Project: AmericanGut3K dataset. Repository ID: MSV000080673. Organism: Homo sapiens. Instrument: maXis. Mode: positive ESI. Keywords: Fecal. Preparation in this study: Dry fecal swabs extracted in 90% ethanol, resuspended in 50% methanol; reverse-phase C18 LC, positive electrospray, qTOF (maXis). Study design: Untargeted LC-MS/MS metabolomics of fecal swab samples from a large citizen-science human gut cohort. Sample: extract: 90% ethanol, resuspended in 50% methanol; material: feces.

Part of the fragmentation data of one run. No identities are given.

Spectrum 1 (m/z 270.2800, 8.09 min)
strong (>30%): 270.281
medium (5-30%): 85.101 151.152 217.031 254.251

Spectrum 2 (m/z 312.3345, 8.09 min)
strong (>30%): 85.102 88.077 182.129 270.255 270.285 271.290 310.324

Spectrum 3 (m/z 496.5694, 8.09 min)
strong (>30%): 494.564
weak (<5%): 95.083 97.101 98.983 133.101 175.152 193.114 233.226 236.138 241.163 243.140 265.185 268.178 270.315 273.155 274.949 277.144 311.252 312.305 317.167 327.846 373.175 390.827 418.367 433.352 435.362 494.507 496.569

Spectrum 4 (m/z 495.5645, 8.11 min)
strong (>30%): 98.986 109.099 117.089 125.132 141.097 173.013 187.046 209.110 265.173 270.312 283.174 293.176 313.295 318.314 354.168 379.297 414.260 436.507 437.357 449.337 490.462 493.309 493.356 493.541

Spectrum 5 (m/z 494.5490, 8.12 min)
strong (>30%): 85.099 95.087 97.098 98.982 116.995 126.003 133.090 146.115 155.011 177.126 195.103 209.157 231.088 243.071 254.991 261.162 265.183 266.174 267.173 270.311 284.280 311.294 312.285 334.835 343.193 364.222 426.964 492.543

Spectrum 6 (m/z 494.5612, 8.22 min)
strong (>30%): 494.566
weak (<5%): 89.060 95.084 97.102 98.980 103.040 113.132 155.016 183.172 225.086 231.076 242.290 270.311 271.220 282.804 283.257 311.299 318.716 433.304 433.360 436.281 441.517 447.353 454.340 491.455 492.289 492.384 492.530

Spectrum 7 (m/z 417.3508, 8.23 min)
strong (>30%): 311.295
medium (5-30%): 81.031 90.064 121.104 135.081 161.136 167.141 177.091 203.102 209.015 283.251 301.077 312.295 313.294 365.325 375.253 397.336 415.232 415.267 417.354

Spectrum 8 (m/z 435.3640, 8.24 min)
strong (>30%): 98.984
medium (5-30%): 181.009 267.173 281.094 311.292 433.290
weak (<5%): 85.099 107.083 111.117 121.105 123.110 127.147 143.109 165.017 179.102 196.001 197.016 206.137 215.003 229.010 283.105 309.219 312.295 321.172 427.090 433.141 433.250 435.361

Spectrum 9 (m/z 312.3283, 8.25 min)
strong (>30%): 312.326
weak (<5%): 138.052 141.086 155.097 161.098 169.117 181.158 207.169 223.067 266.147 270.280 274.095 278.176 295.195 308.346 310.244

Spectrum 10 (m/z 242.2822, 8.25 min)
strong (>30%): 242.285
medium (5-30%): 85.101
weak (<5%): 111.041 113.131 224.128

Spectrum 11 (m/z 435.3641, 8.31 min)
strong (>30%): 98.984
medium (5-30%): 178.999 181.000 267.174 311.293 433.296
weak (<5%): 108.088 116.981 133.103 182.995 192.114 197.015 213.007 214.006 214.991 239.176 248.992 267.088 297.102 298.086 432.398 433.243

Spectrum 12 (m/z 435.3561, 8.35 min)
strong (>30%): 98.984
medium (5-30%): 116.994 164.991 194.996 197.013 215.986 227.199 249.080 270.260 281.100 433.296
weak (<5%): 85.099 103.036 107.070 127.128 178.172 183.115 198.013 212.986 214.990 263.229 309.134 320.106 332.254 342.275 348.163 415.088 417.344

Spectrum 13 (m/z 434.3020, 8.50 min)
strong (>30%): 98.986
medium (5-30%): 121.101 151.080 180.003 182.997 194.993 197.009 211.990 214.004 214.988 229.990 249.079 267.164 283.091 315.126 434.305
weak (<5%): 100.986 116.996 119.085 153.089 191.113 213.008 238.095 282.115

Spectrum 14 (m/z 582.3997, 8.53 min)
strong (>30%): 582.404
medium (5-30%): 81.071 89.064 99.079 115.112 135.114 159.111 173.148 185.132 214.143 227.212 234.181 261.157 267.236 306.280 313.194 330.232 376.243 394.397 427.274 446.304 446.703 449.014 456.000 543.175 561.482 579.489 580.443

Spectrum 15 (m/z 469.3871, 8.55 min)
strong (>30%): 466.534 467.536 469.390
medium (5-30%): 467.314
weak (<5%): 85.103 97.100 134.087 139.151 175.078 200.212 203.033 218.194 231.121 246.814 303.138 336.272 336.908 382.339 432.376 459.286 464.175 465.135 466.371 466.462 466.847 467.391

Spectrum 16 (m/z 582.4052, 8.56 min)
strong (>30%): 582.403
medium (5-30%): 89.057 101.092 115.111 173.153 186.107 251.126 289.238 535.472 553.423 579.914
weak (<5%): 81.032 95.090 123.077 123.117 159.122 200.178 224.254 233.155 253.127 272.203 273.187 327.336 329.846 371.242 579.728 580.431 580.587

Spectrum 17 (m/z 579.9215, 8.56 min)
strong (>30%): 87.044 115.076 120.081 143.106 161.088 173.145 185.142 186.123 193.122 200.120 214.155 233.178 240.883 241.201 243.167 252.193 272.182 272.696 283.274 290.229 309.220 311.307 337.236 344.740 561.468 569.436 576.316 577.519

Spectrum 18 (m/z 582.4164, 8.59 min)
strong (>30%): 582.408
medium (5-30%): 75.044 81.032 81.069 87.046 118.103 130.086 189.990 214.151 221.133 240.876 243.185 272.189 273.177 282.276 304.377 309.273 378.847 389.275 433.370 540.373 563.395 571.906 580.412 580.445
weak (<5%): 151.074 155.033 417.798

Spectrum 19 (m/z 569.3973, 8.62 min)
strong (>30%): 569.401
medium (5-30%): 81.031 115.111 117.088 118.105 159.073 173.149 175.135 185.133 211.811 214.152 227.196 231.198 233.173 243.176 275.109 282.278 291.232 312.322 541.379 567.549
weak (<5%): 279.228 285.134 289.185 309.281 344.240 566.417 566.551

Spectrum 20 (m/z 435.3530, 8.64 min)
strong (>30%): 98.984
medium (5-30%): 100.989 197.010 433.299
weak (<5%): 117.004 164.983 178.959 180.010 180.977 191.069 194.997 195.994 198.992 210.990 213.006 237.158 249.076 267.082 267.176 294.065 352.185 353.183 357.049 416.212 416.873 417.259 433.255 433.462

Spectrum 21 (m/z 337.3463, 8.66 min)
strong (>30%): 337.348
medium (5-30%): 81.072 83.086 85.064 85.098 95.084 99.078 111.076 126.056 142.111 151.084 153.132 165.167 166.053 184.173 199.091 201.870 213.184 226.217 237.207 244.884 247.240 296.332 298.314 321.327 335.329

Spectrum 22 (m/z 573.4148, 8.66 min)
strong (>30%): 85.102 117.092 130.081 133.095 173.157 175.128 183.030 233.803 245.200 257.952 263.199 287.687 291.212 295.106 340.348 412.773 427.289 438.183 440.196 443.346 450.302 457.261 507.280 557.467 570.403 571.409 571.454 571.884

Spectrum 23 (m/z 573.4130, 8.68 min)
strong (>30%): 573.413
medium (5-30%): 117.059 117.091 124.088 214.153 233.174 317.178 335.183 557.447 570.404 571.564
weak (<5%): 108.085 137.110 150.097 157.121 175.098 185.138 199.157 200.117 216.181 224.163 233.154 234.185 320.260 349.331 457.160 570.462 571.412

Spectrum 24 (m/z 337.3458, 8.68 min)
strong (>30%): 337.348
medium (5-30%): 83.084 85.100 95.085 97.099 123.115 133.060 137.133 157.158 177.165 198.042 209.034 213.204 266.115 294.155 296.325 302.298 319.289 321.325 335.303

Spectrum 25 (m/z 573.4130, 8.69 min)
strong (>30%): 573.412
medium (5-30%): 95.087 117.055 118.096 130.086 153.109 211.150 233.171 239.994 246.828 269.197 279.217 377.281 389.348 420.310 553.531 570.405 570.569 571.409
weak (<5%): 87.039 280.824 311.223 311.297 339.318 362.248 369.222 371.236 570.461

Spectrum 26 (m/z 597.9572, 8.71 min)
strong (>30%): 115.109 117.091 173.151 185.136 215.148
medium (5-30%): 87.046 101.099 115.074 116.114 116.973 147.114 175.132 214.156 227.209 231.200 233.175 243.176 269.725 279.236 339.262 371.094 371.230 388.282 389.252 415.301 485.355 545.373 595.383

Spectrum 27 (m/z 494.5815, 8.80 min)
strong (>30%): 98.983
medium (5-30%): 99.121 237.125 267.177 373.350 397.293 418.285 435.351 436.374 457.334 492.555
weak (<5%): 89.060 101.005 203.122 203.884 227.065 251.043 270.314 284.125 297.154 308.685 415.351 433.249 435.270 435.412 476.406 481.276 483.278

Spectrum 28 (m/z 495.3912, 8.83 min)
strong (>30%): 98.984
medium (5-30%): 267.173 270.314 435.360 436.366 457.344
weak (<5%): 83.089 97.097 99.080 116.993 133.109 135.116 156.990 166.095 229.161 247.059 268.168 269.295 279.266 357.245 429.114 436.328 437.370 453.337 457.307 492.557 492.930 493.216

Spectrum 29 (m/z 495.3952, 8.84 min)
strong (>30%): 98.984
medium (5-30%): 267.169 435.359 436.357 457.347
weak (<5%): 80.973 85.101 87.046 115.074 116.991 133.102 153.006 156.986 185.126 224.227 239.795 242.271 255.758 267.123 268.163 293.146 313.877 335.141 391.917 435.306 487.651 492.559 493.365

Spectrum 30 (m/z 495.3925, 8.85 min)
strong (>30%): 98.984
medium (5-30%): 116.993 267.176 435.362
weak (<5%): 85.099 89.056 133.084 155.011 157.127 187.036 190.927 197.116 203.128 211.205 242.283 268.177 270.299 286.187 316.903 407.400 435.050 435.406 436.356 437.351 457.316 457.351 493.293 493.548

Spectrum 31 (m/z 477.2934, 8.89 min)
strong (>30%): 98.984 267.173
medium (5-30%): 116.996 435.366 436.363
weak (<5%): 85.065 85.102 98.897 99.054 99.989 100.991 105.068 133.082 145.105 177.169 253.050 268.172 309.097 338.006 361.276 365.095 366.174 435.206 437.364 474.247 474.281 475.290 475.338

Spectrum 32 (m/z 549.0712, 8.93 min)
strong (>30%): 117.091 175.130
medium (5-30%): 98.985 99.076 100.083 114.091 115.075 118.091 121.083 137.107 146.115 158.128 176.136 204.160 228.997 233.175 235.176 285.300 307.254 311.293 322.221 349.263 354.168 409.103 482.458 541.389 546.351 547.404

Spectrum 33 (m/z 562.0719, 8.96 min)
strong (>30%): 282.278 310.310
medium (5-30%): 117.089 175.138 281.293 283.281 299.306 309.326 311.310 327.336 559.389
weak (<5%): 81.034 81.070 124.086 177.155 215.148 244.169 273.194 279.232 282.238 283.212 291.213 300.302 389.266 409.262 548.560 559.477 560.378

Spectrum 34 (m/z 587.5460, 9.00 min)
strong (>30%): 587.549
medium (5-30%): 117.088 160.109 166.131 168.110 177.123 247.108 266.283 324.261 360.357 549.554 558.004 558.039 568.278 571.031 584.419 585.396 585.430 585.467 586.034
weak (<5%): 115.076 173.115 174.878 214.155 252.150 299.317 566.548 585.889

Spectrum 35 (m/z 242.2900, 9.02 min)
strong (>30%): 85.099 141.171
medium (5-30%): 155.050

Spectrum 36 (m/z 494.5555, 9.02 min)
strong (>30%): 98.984
medium (5-30%): 267.171 435.361 436.361
weak (<5%): 80.971 89.058 116.995 141.067 163.109 185.094 187.018 203.132 240.265 261.121 268.192 271.325 286.196 315.206 323.265 391.289 437.232 437.384 442.478 448.091 452.204 476.239 491.016 492.543

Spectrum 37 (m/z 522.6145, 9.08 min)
strong (>30%): 166.088 171.058 190.895 215.089 242.215 265.146 270.270 270.317 290.077 326.020 386.289 387.800 458.236 520.319
medium (5-30%): 81.031 85.049 85.101 95.932 166.120 169.919 191.063 255.232 298.252 313.303 360.813 385.812 494.089 516.077

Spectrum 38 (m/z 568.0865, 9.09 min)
strong (>30%): 282.278 310.310 565.566
medium (5-30%): 117.090 175.133 233.172 281.294 283.282 284.287 299.305 309.329 311.315 327.337 566.571
weak (<5%): 98.986 115.077 137.109 176.133 202.117 227.202 234.181 300.309 312.313 328.345 427.319 435.360 565.313 565.413

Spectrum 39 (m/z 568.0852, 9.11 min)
strong (>30%): 282.280 310.311 565.567 566.571
medium (5-30%): 117.091 175.133 233.176 281.295 283.282 299.305 309.330 311.314 327.334
weak (<5%): 99.080 118.094 133.091 146.114 204.150 282.220 282.240 284.288 299.275 300.310 312.319 328.345 407.302 565.333 566.347

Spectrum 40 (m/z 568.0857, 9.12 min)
strong (>30%): 282.279 310.312 565.570 566.572
medium (5-30%): 117.091 175.132 281.295 283.283 299.305 309.327 311.314 327.334
weak (<5%): 99.079 101.096 118.096 176.139 189.071 204.156 233.176 267.006 282.977 284.305 291.217 300.310 312.315 328.346 491.669 565.504

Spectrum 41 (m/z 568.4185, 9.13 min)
strong (>30%): 282.281 310.310 565.568 566.569
medium (5-30%): 117.091 175.134 233.173 281.295 283.282 299.307 309.329 311.313 327.338 328.339
weak (<5%): 79.064 89.058 94.113 108.085 157.127 196.792 262.201 282.229 284.283 300.308 301.315 309.295 565.343 566.506

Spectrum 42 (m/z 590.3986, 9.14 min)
strong (>30%): 587.553 588.552 590.398
medium (5-30%): 115.073 117.095 124.009 131.076 154.124 157.106 244.171 265.147 273.182 305.863 307.215 310.316 311.224 430.282 445.292 475.186 527.443 557.439 576.739 585.821 587.409 587.481 588.069 588.390 588.893

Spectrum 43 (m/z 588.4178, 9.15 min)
strong (>30%): 87.043 108.084 115.072 117.094 147.119 154.002 175.135 177.114 186.128 197.112 204.128 210.040 215.137 235.194 261.134 273.946 309.322 310.306 349.951 414.989 455.994 468.206 489.855 551.607 558.046 559.008 564.385 585.466

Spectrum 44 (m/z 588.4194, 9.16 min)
strong (>30%): 117.091 175.132 586.052
medium (5-30%): 87.045 98.103 98.988 101.059 118.083 121.066 133.082 176.127 233.172 245.944 247.169 302.195 331.205 333.087 429.290 433.976 435.358 467.152 499.671 558.020 573.395

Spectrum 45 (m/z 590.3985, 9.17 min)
strong (>30%): 587.547 588.557 590.401
medium (5-30%): 99.079 115.074 117.094 146.109 154.124 158.159 160.113 235.162 247.178 267.168 268.259 286.855 286.901 310.300 310.328 313.196 405.242 493.325 505.354 539.272 565.904 583.419 585.989 587.410 588.385

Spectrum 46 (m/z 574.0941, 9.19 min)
strong (>30%): 117.090 175.132 186.125 215.145
medium (5-30%): 81.030 108.083 119.098 137.101 157.105 204.089 222.133 224.153 233.169 244.163 282.283 290.727 291.216 309.227 313.197 389.256 398.278 447.288 506.343 526.945 554.516 571.999 572.430 572.524

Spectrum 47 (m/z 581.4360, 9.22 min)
strong (>30%): 581.444
medium (5-30%): 81.031 87.043 117.092 145.084 186.125 215.151 244.165 245.171 246.187 247.829 248.163 263.237 265.206 273.191 296.262 310.310 331.204 389.247 413.073 438.304 445.270 461.396 510.312 564.581 579.250 579.541 579.594

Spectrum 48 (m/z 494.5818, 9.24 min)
strong (>30%): 98.984
medium (5-30%): 116.994 267.173 435.359 436.367 453.338
weak (<5%): 83.086 87.044 89.060 169.189 178.119 187.037 228.218 267.285 268.152 270.318 282.824 283.259 306.192 319.879 320.852 343.211 355.884 410.058 451.152 474.363 490.651 491.329

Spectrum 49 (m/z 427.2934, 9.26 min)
strong (>30%): 109.103 165.090 169.081 171.145 175.107 201.083 258.888 359.290 387.230 425.284 425.329 425.483

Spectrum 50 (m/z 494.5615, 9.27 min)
strong (>30%): 98.984 494.566
medium (5-30%): 435.364
weak (<5%): 80.974 87.042 113.130 116.995 118.984 145.145 155.010 171.141 187.040 243.284 254.252 267.177 268.167 298.084 325.269 404.958 411.277 412.283 447.231 453.333 458.348 483.236 483.281 491.272 492.474

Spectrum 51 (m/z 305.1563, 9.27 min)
strong (>30%): 305.157
medium (5-30%): 303.103 303.138
